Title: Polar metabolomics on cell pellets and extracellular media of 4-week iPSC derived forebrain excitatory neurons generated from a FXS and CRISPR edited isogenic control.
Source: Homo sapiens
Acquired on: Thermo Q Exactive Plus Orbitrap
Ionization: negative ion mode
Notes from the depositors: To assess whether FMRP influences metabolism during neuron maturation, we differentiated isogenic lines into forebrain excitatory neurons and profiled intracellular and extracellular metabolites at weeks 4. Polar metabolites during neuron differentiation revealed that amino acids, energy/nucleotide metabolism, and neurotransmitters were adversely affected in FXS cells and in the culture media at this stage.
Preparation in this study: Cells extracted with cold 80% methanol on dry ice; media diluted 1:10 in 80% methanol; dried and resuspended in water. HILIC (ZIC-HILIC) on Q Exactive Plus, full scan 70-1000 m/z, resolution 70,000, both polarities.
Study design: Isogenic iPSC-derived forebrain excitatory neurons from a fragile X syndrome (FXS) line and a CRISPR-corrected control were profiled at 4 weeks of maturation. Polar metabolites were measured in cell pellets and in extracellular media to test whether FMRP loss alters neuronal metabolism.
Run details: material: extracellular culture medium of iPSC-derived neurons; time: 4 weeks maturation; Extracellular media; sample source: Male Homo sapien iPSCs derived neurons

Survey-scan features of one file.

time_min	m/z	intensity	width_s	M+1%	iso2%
10.28	135.067	1.2e5	16	-	-
10.28	140.046	1.1e5	25	-	-
10.28	147.030	1.1e5	10	-	-
10.31	131.035	7.7e5	13	7	-
10.31	152.046	1.8e5	15	-	-
10.31	178.061	1.5e5	25	-	-
10.31	135.030	1.1e5	10	-	-
10.31	132.019	1.0e5	9	-	-
10.31	199.062	1.0e5	12	-	-
10.33	158.943	1.7e5	57	-	-
10.33	243.100	9.9e4	11	-	-
10.33	203.057	9.9e4	45	-	-
10.33	205.073	9.9e4	15	-	-
10.38	162.959	1.6e5	55	-	-
10.38	232.925	1.3e5	32	-	-
10.41	154.946	2.8e5	45	-	-
10.43	208.934	1.0e5	45	-	-
10.45	256.991	3.1e5	19	-	-
10.45	321.131	1.4e5	13	-	-
10.45	173.957	1.1e5	51	-	-
10.50	114.018	1.5e5	55	-	-
10.53	136.051	6.9e5	10	-	-
10.53	228.089	1.7e5	3	-	-
10.53	225.089	1.4e5	6	-	-
10.53	237.089	1.1e5	3	-	-
10.53	232.084	1.0e5	3	-	-
10.53	107.037	1.0e5	13	-	-
10.55	374.951	1.6e5	11	6	-
10.56	276.973	2.6e5	12	8	-
10.58	165.040	4.5e5	17	-	-
10.58	209.030	2.3e5	16	-	-
10.60	313.004	2.2e5	16	-	-
10.60	298.955	1.1e5	12	-	-
10.60	236.981	1.0e5	13	-	-
10.62	288.950	3.8e5	9	-	-
10.62	210.972	1.7e5	10	-	-
10.62	228.089	1.2e5	3	-	-
10.62	225.089	1.1e5	3	-	-
10.65	410.946	3.1e5	10	14	-
10.67	138.970	4.7e5	33	-	-
10.67	118.941	4.0e5	6	-	-
10.67	510.990	3.3e5	4	14	3
10.67	216.918	1.6e5	6	-	-
10.67	270.926	1.4e5	4	-	-
10.67	158.934	1.3e5	7	-	-
10.68	374.941	1.4e5	8	5	-
10.70	91.029	6.1e5	7	-	-
10.70	194.935	1.4e5	14	-	-
10.72	83.024	8.9e5	6	-	-
10.72	79.956	1.6e5	6	-	-
10.74	232.883	1.5e5	16	-	-
10.74	176.932	1.2e5	19	-	-
10.77	195.926	3.8e5	10	-	-
10.79	97.958	5.9e5	9	-	-
10.79	176.916	3.8e5	12	-	-
10.79	78.958	2.9e5	6	-	-
10.79	314.865	2.3e5	12	17	26
10.79	236.884	2.1e5	10	-	-
10.82	131.035	4.4e5	6	-	-
10.82	87.044	3.5e5	13	-	-
10.82	254.894	1.8e5	9	-	-
10.82	314.877	1.4e5	13	-	-
10.82	114.018	1.2e5	10	-	-
10.82	434.814	1.1e5	13	18	-
10.84	96.963	2.1e5	10	-	-
10.84	79.956	2.1e5	6	-	-
10.84	456.809	1.9e5	13	-	-
10.86	336.859	5.4e5	13	-	-
10.86	218.905	2.2e5	16	-	-
10.86	175.936	1.1e5	16	-	-
10.91	118.941	5.4e5	9	-	-
10.91	252.915	2.4e5	10	-	-
10.91	332.969	2.0e5	9	-	-
10.91	238.892	1.4e5	7	-	-
10.91	293.998	1.3e5	7	-	-
10.91	136.939	1.0e5	22	-	-
10.92	294.994	4.2e5	7	-	-
10.94	173.008	5.3e5	12	6	-
10.94	270.926	1.9e5	5	-	-
10.94	158.934	1.9e5	10	-	-
10.94	372.971	3.0e5	4	16	7
10.96	129.018	3.2e5	13	8	-
10.96	216.918	1.7e5	10	-	-
10.96	238.901	9.9e4	7	-	-
11.01	136.051	2.0e5	7	-	-
11.01	131.035	1.9e5	6	-	-
11.01	170.996	1.7e5	47	-	-
11.01	194.905	9.9e4	44	-	-
11.06	175.024	1.6e5	16	-	-
11.06	174.946	1.2e5	49	-	-
11.08	78.958	4.4e5	12	-	-
11.11	91.029	4.3e5	10	-	-
11.13	83.024	7.8e5	15	-	-
11.16	193.035	2.7e5	41	-	-
11.16	74.992	1.9e5	22	-	-
11.20	145.051	4.9e5	29	-	-
11.20	136.051	2.7e5	9	-	-
11.20	130.040	2.0e5	28	-	-
11.20	131.035	1.9e5	13	-	-
11.20	108.019	1.4e5	26	-	-
11.20	114.018	1.1e5	29	-	-
11.20	149.046	1.1e5	29	-	-
11.23	173.957	1.7e5	44	-	-
11.25	208.934	1.0e5	41	-	-
11.28	78.958	4.1e5	16	-	-
11.28	131.035	2.7e5	7	-	-
11.28	116.927	1.0e5	47	-	-
11.30	91.029	4.6e5	15	-	-
11.30	263.125	2.0e5	41	-	-
11.30	180.957	1.3e5	41	-	-
11.35	158.943	1.5e5	49	-	-
11.37	232.925	2.2e5	42	-	-
11.37	186.078	1.9e5	29	-	-
11.37	187.062	1.1e5	29	-	-
11.42	131.035	2.0e5	6	-	-
11.52	131.082	8.5e5	19	-	-
11.52	95.979	2.9e5	279	-	-
11.52	136.050	2.4e5	6	-	-
11.54	174.954	1.2e5	41	-	-
11.57	169.097	1.7e5	75	-	-
11.64	121.028	4.4e5	132	-	-
11.64	133.065	1.6e5	258	-	-
11.66	176.941	1.0e5	44	-	-
11.69	78.958	3.9e5	68	-	-
11.69	116.034	2.5e5	73	-	-
11.69	242.069	1.8e5	23	-	-
11.69	190.081	1.8e5	59	-	-
11.69	154.025	1.5e5	13	-	-
11.69	110.071	1.5e5	7	-	-
11.69	129.045	1.1e5	7	-	-
11.69	106.043	1.1e5	6	-	-
11.69	108.027	1.1e5	6	-	-
11.69	280.132	1.0e5	4	-	-
11.71	72.992	1.7e5	19	-	-
11.71	139.061	1.4e5	19	-	-
11.71	123.044	1.3e5	204	-	-
11.71	215.105	1.2e5	14	-	-
11.74	240.871	5.9e5	31	-	-
11.74	238.870	4.0e5	34	-	-
11.74	237.871	3.8e5	33	-	-
11.74	178.073	3.2e5	48	-	-
11.74	211.062	1.4e5	13	-	-
11.74	130.050	1.4e5	9	-	-
11.74	203.076	1.1e5	6	-	-
11.74	145.015	1.0e5	7	-	-
11.76	174.067	8.8e5	73	-	-
11.76	204.089	8.3e5	140	-	-
11.76	147.030	8.1e5	50	-	-
11.76	185.083	7.6e5	50	-	-
11.76	183.067	7.1e5	50	-	-
11.76	89.013	7.0e5	50	-	-
11.76	158.035	6.0e5	50	-	-
11.76	119.060	5.7e5	81	-	-
11.76	212.094	5.6e5	73	-	-
11.76	142.040	5.5e5	56	-	-
11.76	217.073	4.7e5	50	-	-
11.76	218.068	4.2e5	45	-	-
11.76	189.041	3.9e5	49	-	-
11.76	234.872	3.8e5	34	-	-
11.76	134.046	3.7e5	23	-	-
11.76	212.057	3.7e5	48	-	-
11.76	158.054	3.4e5	49	-	-
11.76	215.068	2.8e5	46	-	-
11.76	201.089	2.7e5	50	-	-
11.76	186.067	2.4e5	58	-	-
11.76	239.871	2.3e5	30	-	-
11.76	119.043	2.2e5	50	-	-
11.76	92.013	2.1e5	36	-	-
11.76	188.082	2.1e5	59	-	-
11.76	234.100	2.1e5	23	-	-
11.76	131.060	2.1e5	46	-	-
11.76	201.041	1.9e5	45	-	-
11.76	209.068	1.9e5	46	-	-
11.76	208.062	1.7e5	45	-	-
11.76	156.031	1.7e5	10	-	-
11.76	99.055	1.6e5	24	-	-
11.76	179.093	1.5e5	20	-	-
11.76	199.098	1.5e5	19	-	-
11.76	93.019	1.4e5	14	-	-
11.76	204.077	1.4e5	14	-	-
11.76	276.101	1.4e5	4	-	-
11.76	185.057	1.3e5	9	-	-
11.76	248.116	1.3e5	12	-	-
11.76	103.029	1.2e5	23	-	-
11.76	161.035	1.2e5	14	-	-
11.76	241.121	1.2e5	7	-	-
11.76	176.093	1.2e5	13	-	-
11.76	206.057	1.2e5	17	-	-
11.76	219.052	1.2e5	10	-	-
11.76	162.893	1.1e5	10	-	-
11.76	217.092	1.0e5	10	-	-
11.76	254.069	1.0e5	4	-	-
11.76	238.110	9.9e4	7	-	-
11.78	210.078	8.8e5	50	-	-
11.78	213.089	7.7e5	50	-	-
11.78	196.062	6.8e5	50	-	-
11.78	169.051	6.0e5	50	-	-
11.78	182.047	3.8e5	49	-	-
11.78	170.046	3.5e5	50	-	-
11.78	122.071	3.3e5	50	-	-
